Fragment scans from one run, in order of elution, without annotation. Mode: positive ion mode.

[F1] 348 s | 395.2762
mz = np.array([395.276, 393.266, 393.212, 377.236, 337.097, 304.238, 292.203, 266.254, 241.145, 231.050, 215.137, 153.056, 108.111, 97.068])
intensity = np.array([100, 9, 11, 5, 5, 4, 4, 5, 4, 3, 4, 6, 4, 4])

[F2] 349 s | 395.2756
mz = np.array([395.275, 393.262, 393.219, 377.327, 298.200, 293.083, 249.153, 212.169, 205.164, 195.126, 195.087, 116.067, 105.970, 97.070])
intensity = np.array([100, 7, 6, 8, 5, 4, 5, 4, 4, 4, 6, 4, 5, 4])

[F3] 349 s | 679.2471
mz = np.array([677.355, 395.275, 366.136, 365.131, 363.250, 363.215, 351.192, 338.103, 337.100, 335.217, 334.202, 333.187])
intensity = np.array([5, 4, 23, 100, 6, 4, 3, 17, 58, 8, 3, 3])

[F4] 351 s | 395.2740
mz = np.array([393.328, 393.265, 377.308, 327.101, 319.205, 301.259, 223.102, 199.115, 187.161, 171.072, 167.140, 163.108, 158.109, 107.086])
intensity = np.array([34, 100, 30, 22, 25, 22, 26, 27, 25, 24, 22, 33, 37, 29])

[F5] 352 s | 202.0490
mz = np.array([123.046])
intensity = np.array([100])

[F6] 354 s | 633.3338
mz = np.array([366.137, 365.137, 353.207, 353.160, 338.101, 337.235, 337.194, 337.103, 335.216, 333.160, 320.235, 319.226, 318.237, 317.172])
intensity = np.array([9, 51, 12, 5, 18, 19, 7, 100, 28, 7, 7, 5, 7, 7])

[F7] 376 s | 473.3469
mz = np.array([473.342, 471.292, 471.122, 457.299, 437.334, 419.294, 403.207, 301.203, 246.220, 178.134, 177.174, 176.011, 121.065, 99.042])
intensity = np.array([100, 3, 2, 2, 2, 2, 2, 2, 2, 2, 2, 2, 3, 2])

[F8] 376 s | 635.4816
mz = np.array([633.412, 633.392, 423.192, 365.136, 338.109, 337.229, 337.102, 337.030, 322.235, 321.238, 320.226, 319.220, 233.077, 221.119])
intensity = np.array([12, 12, 10, 7, 28, 33, 100, 6, 9, 46, 15, 46, 6, 6])

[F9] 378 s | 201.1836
mz = np.array([163.143, 159.017, 139.143, 117.107, 117.089, 103.074, 101.057, 95.080])
intensity = np.array([59, 84, 58, 51, 73, 100, 43, 64])

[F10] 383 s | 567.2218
mz = np.array([567.215, 565.360, 565.322, 564.392, 564.363, 445.188, 348.112, 347.108, 279.227, 271.081, 268.148, 251.174, 233.074, 163.056])
intensity = np.array([100, 17, 17, 9, 9, 12, 6, 18, 11, 6, 11, 7, 13, 7])

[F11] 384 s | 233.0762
mz = np.array([233.075, 165.159, 133.060, 121.106, 82.927])
intensity = np.array([100, 5, 7, 7, 2])

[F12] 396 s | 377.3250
mz = np.array([377.321, 337.191, 333.300, 319.222, 289.161, 271.258, 218.137, 196.101, 195.121, 177.114, 150.051, 133.090, 89.060, 85.106])
intensity = np.array([100, 7, 7, 6, 5, 5, 5, 6, 37, 23, 6, 7, 13, 15])

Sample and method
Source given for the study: environmental samples
Mass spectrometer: maXis
Material: soil swab near human cadaver
Setting: semi-arid steppe facility
Method: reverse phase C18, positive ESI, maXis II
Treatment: cadaver decomposition
Dataset: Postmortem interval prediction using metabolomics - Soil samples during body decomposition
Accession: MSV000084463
